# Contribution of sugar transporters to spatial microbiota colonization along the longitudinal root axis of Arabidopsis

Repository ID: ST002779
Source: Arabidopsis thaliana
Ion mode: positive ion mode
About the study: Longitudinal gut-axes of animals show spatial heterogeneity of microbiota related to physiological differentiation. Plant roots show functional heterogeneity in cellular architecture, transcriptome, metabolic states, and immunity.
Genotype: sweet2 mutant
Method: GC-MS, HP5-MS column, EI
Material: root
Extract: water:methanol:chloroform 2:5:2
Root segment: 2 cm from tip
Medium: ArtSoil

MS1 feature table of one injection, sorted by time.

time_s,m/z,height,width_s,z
605,97.0,2.4e3,2,-
605,160.0,1.1e3,2,-
605,139.9,1.1e3,2,-
606,174.0,1.0e3,1,-
607,146.0,1.6e3,2,-
608,97.0,2.4e3,2,-
608,141.0,2.0e3,1,-
608,159.0,1.3e3,2,-
608,143.0,3.4e3,2,-
608,103.0,4.6e3,2,-
608,88.0,1.5e3,2,-
609,219.1,2.1e3,2,-
609,229.0,2.0e3,2,-
610,114.1,6.5e3,1,-
610,72.0,4.3e3,2,-
612,373.0,3.3e3,2,1
612,129.0,2.0e3,2,-
612,185.1,1.6e3,2,-
612,139.9,1.5e3,2,-
613,130.0,6.9e3,2,-
613,117.0,4.8e3,2,-
613,116.1,3.3e3,2,-
613,245.0,1.4e3,2,1
613,189.0,1.1e3,1,-
613,144.0,9.8e2,2,-
614,196.9,1.0e3,2,-
614,125.0,1.6e3,2,-
614,227.0,1.5e3,2,-
614,102.0,2.9e3,2,-
615,218.0,1.1e3,2,-
615,83.0,9.8e2,3,-
615,258.0,1.7e3,2,-
615,243.0,1.1e3,2,-
616,228.0,2.9e3,2,1
616,217.0,1.1e3,2,-
617,248.0,1.5e3,1,-
617,174.0,1.9e3,2,-
617,146.0,1.6e3,2,-
619,185.1,1.8e3,2,-
619,129.0,2.7e3,2,-
619,257.0,2.0e3,2,1
620,113.0,1.1e3,3,-
621,182.0,1.2e3,2,-
622,350.1,1.5e3,2,-
622,142.0,1.1e3,2,-
622,146.0,1.4e3,4,-
623,129.1,2.9e3,2,-
623,100.9,1.5e3,2,-
623,185.1,1.4e3,2,-
623,92.9,1.1e3,9,-
623,70.0,2.2e3,2,-
623,159.0,1.6e3,2,-
624,201.1,1.2e3,1,-
624,96.9,1.1e3,11,-
624,227.0,1.5e3,1,-
626,257.1,3.1e3,2,-
627,142.0,3.7e3,2,-
627,283.0,1.2e3,2,-
628,258.1,2.3e3,2,1
628,170.9,9.8e2,2,-
628,252.0,9.8e2,1,-
629,269.0,1.0e3,2,1
629,228.0,9.8e2,2,-
629,343.0,1.3e3,2,1
630,157.0,1.0e3,3,-
630,156.0,1.3e3,3,-
630,185.0,1.6e3,2,1
630,201.0,1.3e3,2,-
630,118.0,1.3e3,2,-
631,229.1,7.3e3,2,1
631,132.0,2.9e3,2,-
631,83.0,1.4e3,2,-
631,117.0,6.7e3,2,-
631,129.0,2.5e3,2,-
631,145.0,1.5e3,2,-
632,218.0,1.3e3,2,-
632,142.0,3.1e3,2,-
633,116.0,1.4e3,3,-
633,89.0,1.2e3,3,-
634,102.0,1.1e3,3,-
634,115.0,2.5e3,2,-
634,282.0,1.3e3,2,-
634,195.0,1.5e3,2,-
634,171.0,1.3e3,2,-
634,224.1,8.5e3,2,1
634,283.1,5.6e3,2,1
634,184.0,3.7e3,2,-
634,337.1,3.2e3,2,1
634,82.0,1.9e3,2,-
634,88.0,1.2e3,2,-
634,142.9,1.0e3,2,-
634,157.1,4.8e3,2,-
634,352.1,2.1e3,2,1
634,70.0,2.1e3,3,-
634,83.0,1.9e3,2,-
635,129.0,6.2e3,2,-
635,111.0,1.9e3,2,-
635,158.0,1.1e3,2,-
635,146.0,1.4e3,1,-
636,209.0,2.5e3,2,1
636,141.0,1.0e3,3,-
636,128.0,1.3e3,4,-
637,187.0,1.0e3,2,-
638,350.1,1.8e3,2,-
639,142.0,1.2e3,2,-
639,144.0,1.2e3,2,-
640,106.0,1.1e3,2,-
642,83.0,1.2e3,3,-
642,141.0,1.7e3,2,-
643,255.0,5.6e3,2,1
643,72.1,8.1e3,2,-
643,110.0,1.8e3,3,-
643,270.0,1.0e3,2,-
643,71.1,7.9e3,2,-
643,281.0,2.7e3,5,-
644,268.9,1.0e3,2,-
646,139.0,2.9e3,1,-
646,229.0,2.2e3,2,1
647,189.0,1.0e3,2,-
647,135.9,1.0e3,2,-
648,211.0,1.7e3,2,1
648,179.0,2.9e3,2,-
649,68.0,1.0e3,2,-
649,206.1,3.8e3,2,-
649,142.0,5.8e3,1,1
649,337.1,1.9e3,2,1
649,352.1,1.6e3,2,-
649,164.9,9.7e2,3,-
649,283.1,2.7e3,2,1
650,100.0,2.9e3,2,-
650,243.0,1.5e3,2,-
652,146.1,1.8e3,2,-
653,399.9,1.2e3,2,-
653,341.0,4.2e3,2,1
653,503.1,4.0e3,2,1
653,399.0,2.1e3,2,-
653,505.1,1.8e3,2,1
653,327.0,6.5e3,2,1
653,415.0,5.7e3,2,1
653,328.9,2.2e3,2,1
653,324.9,1.1e3,2,-
654,271.1,5.7e3,2,1
654,70.0,1.9e3,3,-
654,98.0,1.5e3,3,-
655,193.0,2.0e3,3,-
655,99.0,2.2e3,2,-
655,203.0,1.8e3,2,-
655,113.0,1.2e3,4,-
655,155.0,1.0e3,3,-
655,117.0,8.6e3,2,1
655,143.0,4.5e3,2,1
655,305.1,2.2e3,2,-
655,72.1,5.2e3,2,-
655,306.1,4.2e3,2,-
655,319.0,4.0e3,2,1
655,71.1,3.4e3,3,-
655,85.1,2.6e3,3,-
655,116.0,2.3e3,2,-
655,105.0,1.9e3,2,-
655,205.0,1.1e3,2,-
655,260.0,1.0e3,2,-
655,265.1,8.8e3,2,1
655,307.1,8.8e3,2,1
655,217.1,8.6e3,2,1
655,263.1,7.5e3,2,1
655,171.0,6.4e3,2,1
655,221.0,4.4e3,3,-
655,192.0,4.2e3,2,-
655,135.0,2.8e3,2,-
655,163.0,2.8e3,2,-
655,61.0,2.0e3,2,-
655,222.0,1.7e3,3,-
655,204.0,1.3e3,2,-
656,150.9,1.3e3,2,-
657,129.0,2.8e3,4,-
658,243.0,1.7e3,1,-
659,123.1,1.9e3,3,-
659,109.0,1.5e3,3,-
659,97.1,3.8e3,4,-
659,99.1,3.2e3,4,-
659,81.0,1.3e3,4,-
661,174.1,8.6e3,4,-
661,176.0,9.7e2,3,-
661,146.0,3.2e3,4,-
661,88.0,3.0e3,2,-
661,175.0,2.1e3,4,-
661,200.0,1.3e3,2,-
661,103.0,8.8e3,2,1
661,101.0,6.2e3,2,-
661,87.0,2.5e3,2,-
661,86.0,1.7e3,4,-
661,102.0,1.5e3,3,-
661,157.9,1.0e3,5,-
661,161.1,7.3e3,2,1
662,243.0,4.6e3,2,1
662,100.0,4.4e3,2,-
662,83.0,1.7e3,4,-
662,172.0,1.5e3,2,-
662,201.0,1.0e3,2,-
662,115.0,4.8e3,2,-
662,128.0,2.7e3,2,-
662,145.0,2.0e3,2,-
662,114.0,1.1e3,2,-
662,111.1,3.8e3,2,-
662,141.0,2.8e3,2,-
662,129.0,2.4e3,3,-
662,143.0,1.9e3,2,-
662,275.1,1.9e3,2,-
662,185.0,1.5e3,2,-
662,159.0,1.4e3,2,-
662,227.1,1.4e3,4,-
662,112.0,1.2e3,4,-
663,354.9,9.6e2,2,-
664,221.0,2.9e3,2,-
664,341.0,1.4e3,2,-
666,123.0,1.1e3,2,-
666,195.0,1.1e3,3,-
666,68.0,1.0e3,3,-
666,201.1,6.0e3,2,1
666,61.0,3.3e3,2,-
666,67.0,2.4e3,4,-
666,183.0,1.0e3,2,-
666,96.1,8.9e3,2,-
666,113.0,7.8e3,2,1
666,132.0,7.1e3,2,-
666,72.1,7.1e3,2,-
666,173.1,6.1e3,2,-
666,214.1,4.7e3,2,-
666,71.0,4.0e3,2,-
666,116.0,3.8e3,2,-
666,137.0,2.7e3,2,-
666,82.0,2.3e3,2,-
666,93.0,2.3e3,2,-
666,227.1,2.3e3,2,-
666,105.0,2.1e3,3,-
666,171.0,2.0e3,2,-
666,228.1,1.7e3,2,-
666,87.9,1.3e3,2,-
666,199.0,1.1e3,2,-
666,169.0,9.7e2,2,-
667,121.1,6.0e3,2,1
667,95.1,5.6e3,2,-
667,70.0,5.0e3,2,-
667,87.0,4.1e3,2,-
667,115.0,3.0e3,3,-
667,185.0,2.9e3,2,-
667,81.0,2.8e3,2,-
667,146.1,2.7e3,3,-
667,172.0,2.3e3,2,-
667,110.0,2.0e3,2,-
667,108.0,1.1e3,2,-
667,138.1,1.1e3,2,-
667,187.0,1.0e3,2,-
667,101.0,3.1e3,2,-
667,89.0,1.9e3,3,-
667,142.0,1.9e3,4,-
667,124.1,1.1e3,2,-
667,244.1,2.2e3,2,-
668,193.0,1.6e3,3,-
669,174.0,2.1e3,2,-
669,267.0,2.3e3,2,-
669,268.0,1.3e3,2,-
669,369.1,2.2e3,2,1
669,349.1,2.1e3,2,1
670,205.0,1.2e3,3,-
670,340.9,1.5e3,3,-
671,355.0,1.2e3,3,-
671,221.0,3.4e3,2,1
672,114.0,1.9e3,2,-
673,223.0,1.0e3,2,-
673,143.0,2.5e3,3,-
674,176.1,7.2e3,2,1
674,128.0,3.2e3,2,-
674,217.0,9.1e3,2,-
674,61.0,1.7e3,5,-
674,118.0,1.5e3,3,-
674,317.0,1.1e3,2,-
674,293.1,1.1e3,2,-
674,101.0,4.0e3,3,-
674,163.0,3.1e3,2,-
674,203.0,2.4e3,2,-
674,189.1,3.4e3,2,-
674,172.0,2.1e3,2,-
674,116.0,1.8e3,4,-
674,245.0,1.6e3,2,-
674,143.9,1.4e3,3,-
674,205.0,1.2e3,2,-
674,117.0,8.7e3,3,-
674,204.1,3.4e3,2,-
674,292.1,2.9e3,2,-
674,190.0,2.0e3,2,-
674,160.0,1.9e3,2,-
674,221.0,1.8e3,2,-
674,244.1,1.7e3,2,-
675,306.1,4.7e3,2,1
675,70.0,3.4e3,3,-
675,142.0,3.1e3,2,-
675,334.1,2.8e3,2,-
675,102.0,2.1e3,4,-
675,349.1,1.9e3,2,-
675,92.9,9.6e2,4,-
675,133.0,7.8e3,4,-
675,216.0,4.7e3,2,-
675,98.0,1.7e3,4,-
675,335.0,1.1e3,2,-
675,132.0,2.6e3,3,-
675,99.0,1.8e3,2,-
675,72.1,4.5e3,4,-
675,231.1,4.9e3,3,-
676,154.0,2.0e3,3,-
676,82.0,9.7e2,4,-
676,112.0,1.8e3,2,-
676,228.0,1.5e3,2,-
676,141.0,1.4e3,3,-
676,107.8,1.1e3,3,-
676,273.0,1.1e3,2,-
676,121.5,4.7e3,2,-
676,140.0,3.3e3,2,-
676,214.0,1.9e3,2,-
676,93.5,1.3e3,1,-
676,170.0,1.3e3,3,-
676,283.0,1.0e3,2,-
676,146.0,2.2e3,2,-
677,237.0,1.1e3,2,-
677,84.0,6.8e3,2,-
677,185.9,1.5e3,2,-
677,297.1,1.7e3,2,1
677,276.0,1.1e3,1,-
677,198.0,1.0e3,2,-
677,224.0,1.4e3,2,-
677,351.1,1.2e3,2,1
677,139.0,1.0e3,4,-
679,219.0,1.6e3,2,1
679,146.1,2.8e3,3,-
679,144.9,1.3e3,2,-
679,86.0,5.4e3,2,-
679,216.0,3.1e3,2,-
679,214.0,1.2e3,2,-
679,100.0,3.5e3,2,-
679,172.1,2.3e3,2,-
679,247.1,1.3e3,2,-
679,217.0,1.2e3,3,-
680,246.1,2.8e3,2,-
680,142.0,2.3e3,3,-
680,144.2,1.4e3,2,-
680,143.0,3.0e3,2,-
680,221.0,2.4e3,2,-
682,144.0,3.8e3,2,-
682,146.0,1.6e3,2,-
682,110.0,2.5e3,3,-
683,185.0,2.0e3,2,-
683,143.0,8.9e3,2,-
683,109.1,7.4e3,2,-
683,132.0,6.7e3,2,-
683,253.0,4.7e3,119,-
683,201.1,3.0e3,2,1
683,252.0,2.3e3,2,-
683,121.0,1.4e3,3,-
683,227.0,1.3e3,2,-
683,125.0,1.2e3,2,-
683,216.1,7.4e3,2,-
683,215.1,4.3e3,2,-
683,95.1,4.1e3,2,-
683,96.1,4.1e3,3,-
683,113.1,3.8e3,2,-
683,217.1,3.6e3,2,-
683,85.1,3.4e3,2,-
683,129.0,3.4e3,2,-
683,87.0,3.3e3,3,-
683,116.0,3.2e3,2,-
683,61.0,2.5e3,7,-
683,145.0,1.9e3,3,-
683,68.1,1.0e3,2,-
683,218.0,9.9e2,2,-
683,84.0,2.6e3,3,-
683,228.1,2.0e3,2,-
683,211.0,1.6e3,2,-
683,82.0,1.4e3,2,-
684,257.1,1.7e3,2,-
684,199.0,2.2e3,2,1
684,171.1,6.4e3,2,-
684,100.0,3.5e3,3,-
684,172.0,2.1e3,2,-
684,331.0,1.9e3,93,-
684,206.0,1.5e3,2,-
684,329.1,1.8e3,2,-
687,107.0,2.7e3,33,-
687,135.0,1.7e3,13,-
687,128.0,2.0e3,8,-
687,176.9,1.3e3,4,-
687,340.9,1.3e3,3,-
687,124.0,1.2e3,2,-
687,188.9,1.0e3,2,-
687,221.1,5.8e3,2,1
687,179.0,1.4e3,2,-
687,165.0,1.2e3,3,-
687,355.0,1.1e3,3,-
687,235.0,1.1e3,2,-
688,247.1,2.8e3,2,1
688,175.0,1.9e3,2,-
